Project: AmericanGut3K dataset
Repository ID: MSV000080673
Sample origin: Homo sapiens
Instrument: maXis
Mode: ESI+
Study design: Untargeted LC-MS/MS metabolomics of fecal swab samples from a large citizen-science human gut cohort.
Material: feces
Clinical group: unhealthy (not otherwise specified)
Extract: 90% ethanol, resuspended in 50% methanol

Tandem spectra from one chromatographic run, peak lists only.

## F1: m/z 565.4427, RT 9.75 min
86.095  3% / 109.102  2% / 121.100  2% / 124.083  2% / 133.084  2% / 167.164  2% / 191.170  2% / 222.214  2% / 227.122  3% / 281.281  4% / 282.208  2% / 282.275  3% / 297.246  2% / 299.308  5% / 310.308  6% / 311.293  4% / 396.266  2% / 461.447  3% / 518.458  3% / 549.484  2% / 562.325  8% / 562.383  3% / 562.495  3% / 562.577  3% / 562.609  4% / 563.323  4% / 563.379  5% / 565.445  100%

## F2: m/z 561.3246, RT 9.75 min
98.985  7% / 124.089  16% / 167.141  5% / 168.139  4% / 227.197  14% / 255.239  10% / 256.251  7% / 280.232  5% / 282.278  22% / 284.306  6% / 298.271  6% / 310.314  10% / 353.237  4% / 365.310  6% / 395.404  4% / 415.231  9% / 450.720  5% / 457.275  5% / 480.346  5% / 515.268  6% / 515.334  8% / 516.332  4% / 543.468  4% / 545.428  4% / 559.280  4% / 559.382  80% / 559.517  4% / 561.329  100%

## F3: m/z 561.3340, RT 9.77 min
85.105  8% / 113.104  5% / 124.088  7% / 125.084  4% / 145.087  6% / 175.993  6% / 179.182  4% / 183.057  5% / 199.179  6% / 256.243  11% / 310.308  14% / 312.290  6% / 320.220  5% / 322.277  6% / 324.286  5% / 335.319  8% / 365.384  6% / 396.409  6% / 420.714  5% / 457.291  6% / 515.319  5% / 516.284  5% / 557.389  5% / 559.058  4% / 559.322  15% / 559.379  79% / 559.508  7% / 561.327  100%

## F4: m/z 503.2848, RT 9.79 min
107.084  8% / 155.011  7% / 162.133  9% / 170.001  5% / 209.133  8% / 282.056  5% / 338.346  8% / 437.226  8% / 438.348  9% / 455.980  7% / 459.291  8% / 501.352  11% / 501.503  12% / 503.283  100%

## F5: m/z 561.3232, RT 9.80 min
124.089  12% / 169.101  4% / 195.175  4% / 231.215  6% / 277.175  4% / 278.253  4% / 282.278  16% / 299.289  6% / 300.311  5% / 303.309  5% / 310.306  15% / 327.326  5% / 458.287  5% / 508.526  4% / 515.326  13% / 516.321  11% / 517.319  4% / 523.309  4% / 523.399  3% / 525.850  6% / 544.541  4% / 547.554  5% / 554.378  4% / 558.368  7% / 558.514  6% / 559.378  69% / 559.514  9% / 561.327  100%

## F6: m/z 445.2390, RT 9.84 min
123.055  10% / 151.074  8% / 165.100  25% / 168.084  11% / 195.039  8% / 210.187  7% / 261.126  8% / 341.194  5% / 363.306  8% / 399.223  6% / 415.237  10% / 427.362  6% / 443.332  38% / 445.242  100%

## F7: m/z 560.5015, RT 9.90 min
87.044  5% / 95.085  5% / 123.116  5% / 149.134  5% / 185.036  4% / 279.235  3% / 299.139  4% / 302.277  3% / 310.311  3% / 380.829  5% / 399.421  4% / 444.391  3% / 451.481  4% / 469.309  3% / 500.290  4% / 515.318  9% / 532.360  3% / 534.301  3% / 546.484  3% / 557.315  4% / 557.362  3% / 558.408  5% / 560.499  100%

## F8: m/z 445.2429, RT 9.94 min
133.086  15% / 283.255  5% / 299.132  7% / 341.192  5% / 342.212  10% / 371.226  7% / 399.239  14% / 429.081  5% / 443.294  5% / 443.333  31% / 445.243  100%

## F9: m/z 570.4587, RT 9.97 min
108.916  5% / 181.104  6% / 183.083  6% / 201.087  9% / 211.148  5% / 227.198  7% / 228.199  11% / 246.155  6% / 257.150  6% / 266.207  6% / 266.255  5% / 271.203  4% / 275.969  5% / 282.979  6% / 295.209  8% / 313.102  6% / 313.215  100% / 314.214  22% / 315.225  7% / 316.157  8% / 349.343  5% / 356.157  5% / 447.212  8% / 527.365  8% / 567.255  5% / 568.345  5% / 568.401  8% / 570.455  9%

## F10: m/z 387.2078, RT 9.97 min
133.104  38% / 156.865  31% / 247.166  39% / 283.150  44% / 286.995  26% / 299.143  46% / 341.188  98% / 383.880  38% / 384.062  30% / 385.225  100% / 385.287  61%

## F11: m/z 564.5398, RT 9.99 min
99.072  6% / 145.098  6% / 148.119  5% / 177.108  5% / 252.268  6% / 256.236  5% / 262.221  5% / 262.250  21% / 264.271  23% / 265.278  10% / 280.259  7% / 282.279  23% / 283.278  6% / 299.305  6% / 310.312  26% / 311.297  12% / 381.322  4% / 457.268  10% / 515.307  8% / 515.377  6% / 516.327  18% / 528.512  6% / 529.521  6% / 546.522  26% / 547.531  15% / 548.310  6% / 561.325  100% / 562.329  46%

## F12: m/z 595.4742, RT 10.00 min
87.047  8% / 89.059  12% / 99.116  8% / 110.108  7% / 117.092  7% / 119.084  7% / 143.088  11% / 147.081  7% / 157.130  11% / 179.143  7% / 187.067  10% / 243.134  10% / 271.176  11% / 271.264  8% / 273.172  7% / 291.216  8% / 310.322  10% / 311.293  26% / 312.298  7% / 313.216  100% / 313.256  12% / 314.214  23% / 389.244  9% / 592.365  11% / 593.350  9% / 593.384  8% / 593.586  9% / 595.478  21%

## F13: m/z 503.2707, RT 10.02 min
107.085  26% / 311.283  13% / 370.336  28% / 457.271  100% / 459.279  20% / 487.439  25% / 500.507  36% / 501.106  26% / 501.377  94% / 501.466  13%

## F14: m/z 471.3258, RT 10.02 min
171.145  6% / 175.095  5% / 453.247  6% / 468.420  13% / 469.297  4% / 469.430  9% / 471.331  100%

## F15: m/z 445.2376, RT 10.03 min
83.084  5% / 99.118  5% / 111.119  5% / 167.069  5% / 203.140  5% / 205.197  4% / 341.195  8% / 342.198  5% / 397.278  3% / 399.234  9% / 427.373  4% / 430.093  3% / 443.185  4% / 443.327  22% / 443.380  5% / 445.243  100%

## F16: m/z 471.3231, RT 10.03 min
107.085  10% / 129.068  8% / 175.134  7% / 273.262  7% / 469.318  11% / 469.434  6% / 471.327  100%

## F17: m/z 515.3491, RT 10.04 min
98.985  9% / 164.976  4% / 171.002  7% / 210.993  5% / 369.758  6% / 469.309  5% / 471.779  5% / 481.068  6% / 510.522  5% / 513.335  5% / 513.377  4% / 515.353  100%

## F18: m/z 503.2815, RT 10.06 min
133.087  6% / 152.138  5% / 183.060  7% / 215.087  9% / 275.124  8% / 283.263  7% / 299.183  5% / 359.206  6% / 371.278  7% / 383.305  8% / 399.243  7% / 445.237  7% / 450.266  5% / 457.269  12% / 458.275  5% / 459.341  5% / 500.371  15% / 500.443  6% / 501.290  10% / 501.340  12% / 501.412  8% / 503.279  100%

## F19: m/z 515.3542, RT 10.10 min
236.056  5% / 274.203  6% / 305.011  4% / 327.220  9% / 350.370  5% / 395.296  7% / 417.363  4% / 441.207  5% / 455.328  8% / 460.197  6% / 461.450  5% / 469.310  12% / 501.518  4% / 512.416  5% / 512.487  15% / 513.503  4% / 515.359  100%

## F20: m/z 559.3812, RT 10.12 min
87.043  13% / 105.068  8% / 117.092  6% / 147.068  9% / 164.063  5% / 171.136  7% / 267.176  5% / 271.239  6% / 305.291  7% / 323.694  7% / 365.282  7% / 457.280  5% / 458.293  5% / 467.342  5% / 500.413  5% / 515.006  7% / 515.262  10% / 515.307  5% / 516.313  9% / 538.545  8% / 544.512  6% / 549.155  8% / 552.812  5% / 556.362  13% / 557.326  4% / 557.378  10% / 559.383  100%

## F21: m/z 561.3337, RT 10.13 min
95.085  6% / 124.089  6% / 188.067  5% / 263.126  8% / 294.314  5% / 310.306  9% / 371.746  6% / 411.039  5% / 415.233  4% / 457.265  6% / 474.974  4% / 516.329  7% / 529.369  9% / 543.501  4% / 544.476  4% / 559.201  5% / 559.380  81% / 559.456  11% / 561.327  100%

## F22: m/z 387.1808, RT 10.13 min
98.061  21% / 177.117  17% / 341.192  28% / 371.219  13% / 385.229  17% / 385.264  100% / 385.330  18%

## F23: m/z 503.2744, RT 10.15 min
111.080  4% / 282.279  4% / 353.232  4% / 400.231  5% / 437.182  8% / 444.334  4% / 457.283  11% / 458.258  3% / 460.920  4% / 491.481  4% / 500.509  4% / 501.349  23% / 501.450  5% / 501.481  4% / 503.280  100%

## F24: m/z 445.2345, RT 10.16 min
87.047  8% / 165.076  8% / 183.064  7% / 248.049  4% / 299.136  4% / 303.027  6% / 399.237  5% / 400.216  6% / 427.242  4% / 442.967  5% / 443.249  9% / 443.302  26% / 443.341  32% / 445.238  100%

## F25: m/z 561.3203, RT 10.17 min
176.064  7% / 187.150  3% / 227.197  6% / 299.292  4% / 307.092  4% / 309.324  4% / 327.237  7% / 353.227  4% / 363.343  8% / 415.233  6% / 415.306  4% / 442.232  4% / 457.280  9% / 501.333  5% / 514.341  4% / 515.307  12% / 533.344  5% / 546.520  4% / 558.519  6% / 559.233  7% / 559.383  96% / 559.531  11% / 561.321  100%

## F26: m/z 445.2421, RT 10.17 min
107.086  7% / 152.886  9% / 193.087  4% / 203.179  5% / 255.193  5% / 279.211  8% / 341.195  7% / 355.259  8% / 399.243  10% / 400.188  6% / 400.237  5% / 401.237  5% / 443.298  17% / 443.337  13% / 445.244  100%

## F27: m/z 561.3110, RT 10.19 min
124.087  4% / 279.278  4% / 282.281  5% / 293.104  5% / 310.304  4% / 331.986  5% / 346.093  4% / 380.331  5% / 412.279  5% / 415.236  7% / 515.325  5% / 516.323  4% / 558.223  11% / 558.529  8% / 559.044  6% / 559.126  5% / 559.380  100% / 559.517  11%

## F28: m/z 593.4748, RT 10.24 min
84.075  7% / 133.103  4% / 227.203  5% / 231.215  5% / 265.255  4% / 283.034  8% / 291.176  6% / 309.322  3% / 310.318  6% / 311.290  8% / 311.324  8% / 321.285  8% / 343.161  4% / 356.070  5% / 456.391  4% / 458.205  4% / 496.525  5% / 506.452  4% / 550.365  5% / 573.584  6% / 576.544  5% / 589.521  4% / 590.360  4% / 590.502  4% / 590.592  4% / 591.361  5% / 591.456  8% / 593.474  100%

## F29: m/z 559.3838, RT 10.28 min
87.045  16% / 271.209  6% / 279.182  4% / 287.088  4% / 311.103  5% / 311.158  4% / 351.071  5% / 367.275  4% / 399.237  4% / 470.337  5% / 513.358  4% / 515.314  12% / 516.320  4% / 519.453  4% / 521.010  6% / 556.408  9% / 557.378  13% / 557.434  5% / 557.511  4% / 559.383  100%

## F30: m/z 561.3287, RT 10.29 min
87.040  8% / 98.986  5% / 137.133  5% / 149.058  4% / 157.124  4% / 172.082  4% / 197.150  4% / 250.251  4% / 261.260  8% / 263.227  5% / 282.282  9% / 284.302  7% / 349.155  5% / 355.257  4% / 429.272  6% / 452.200  5% / 458.289  3% / 469.317  7% / 473.282  4% / 513.389  5% / 514.340  4% / 514.402  5% / 515.314  8% / 517.317  4% / 559.302  3% / 559.385  95% / 559.513  21% / 561.326  100%

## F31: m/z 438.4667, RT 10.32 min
85.099  5% / 87.047  9% / 98.985  100% / 116.997  10% / 206.188  5% / 214.217  7% / 230.240  7% / 242.281  6% / 331.175  8% / 378.143  7% / 405.336  6% / 436.373  6% / 438.472  47%

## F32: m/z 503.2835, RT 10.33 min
123.125  6% / 241.104  8% / 310.952  6% / 353.226  8% / 457.276  22% / 500.378  6% / 501.163  5% / 501.339  21% / 501.474  8% / 503.284  100%

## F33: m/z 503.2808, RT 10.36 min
133.088  6% / 169.085  8% / 200.160  5% / 273.097  5% / 311.286  5% / 329.812  6% / 332.971  4% / 399.239  4% / 429.302  6% / 457.278  8% / 501.343  18% / 501.386  8% / 503.279  100%

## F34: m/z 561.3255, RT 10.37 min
124.087  6% / 156.104  3% / 167.143  3% / 181.052  3% / 185.150  3% / 189.165  4% / 282.284  6% / 306.255  3% / 310.306  4% / 311.187  5% / 311.312  4% / 324.284  4% / 329.184  4% / 369.217  4% / 457.276  7% / 469.326  3% / 498.250  5% / 515.315  14% / 516.992  3% / 558.354  3% / 559.383  100% / 559.526  5% / 561.321  63%

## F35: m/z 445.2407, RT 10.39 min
138.095  5% / 147.120  8% / 187.038  5% / 191.105  5% / 223.119  4% / 245.036  6% / 317.126  3% / 335.024  6% / 372.301  7% / 399.229  9% / 400.253  5% / 400.722  5% / 443.294  20% / 443.330  28% / 445.242  100%

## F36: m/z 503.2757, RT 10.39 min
78.008  20% / 121.098  5% / 135.043  7% / 151.117  5% / 160.072  4% / 245.042  5% / 272.979  6% / 329.669  6% / 353.230  6% / 367.208  4% / 449.730  6% / 457.280  4% / 478.029  4% / 501.371  8% / 503.283  100%

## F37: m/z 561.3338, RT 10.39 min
159.119  3% / 177.085  3% / 207.131  5% / 223.098  3% / 281.286  3% / 306.278  6% / 327.341  5% / 330.849  3% / 515.301  9% / 516.323  13% / 558.361  5% / 558.552  5% / 559.320  7% / 559.386  61% / 559.519  23% / 561.327  100%

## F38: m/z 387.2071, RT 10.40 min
147.010  29% / 215.013  46% / 228.140  54% / 238.104  51% / 238.215  53% / 341.202  24% / 347.904  38% / 385.253  100% / 385.294  32% / 385.351  28%

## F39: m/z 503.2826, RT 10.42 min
140.067  7% / 147.113  5% / 155.146  7% / 228.998  8% / 235.030  4% / 399.232  5% / 411.270  7% / 433.002  7% / 437.195  4% / 443.294  3% / 457.273  8% / 458.280  4% / 487.196  6% / 501.254  7% / 501.341  4% / 503.284  100%

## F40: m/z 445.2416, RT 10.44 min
342.206  6% / 353.236  4% / 399.225  4% / 400.237  7% / 402.249  4% / 443.259  11% / 443.304  16% / 445.240  100%

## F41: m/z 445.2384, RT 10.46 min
85.100  4% / 95.084  4% / 167.989  5% / 284.122  4% / 308.883  4% / 338.916  6% / 391.194  4% / 399.235  10% / 400.243  4% / 402.227  5% / 442.972  6% / 443.296  35% / 443.329  18% / 445.237  100%

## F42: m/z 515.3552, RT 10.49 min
257.270  4% / 275.166  3% / 282.868  3% / 371.199  3% / 411.260  3% / 415.206  3% / 452.980  4% / 467.293  4% / 469.320  6% / 512.191  5% / 512.419  4% / 512.509  5% / 513.398  3% / 515.356  100%
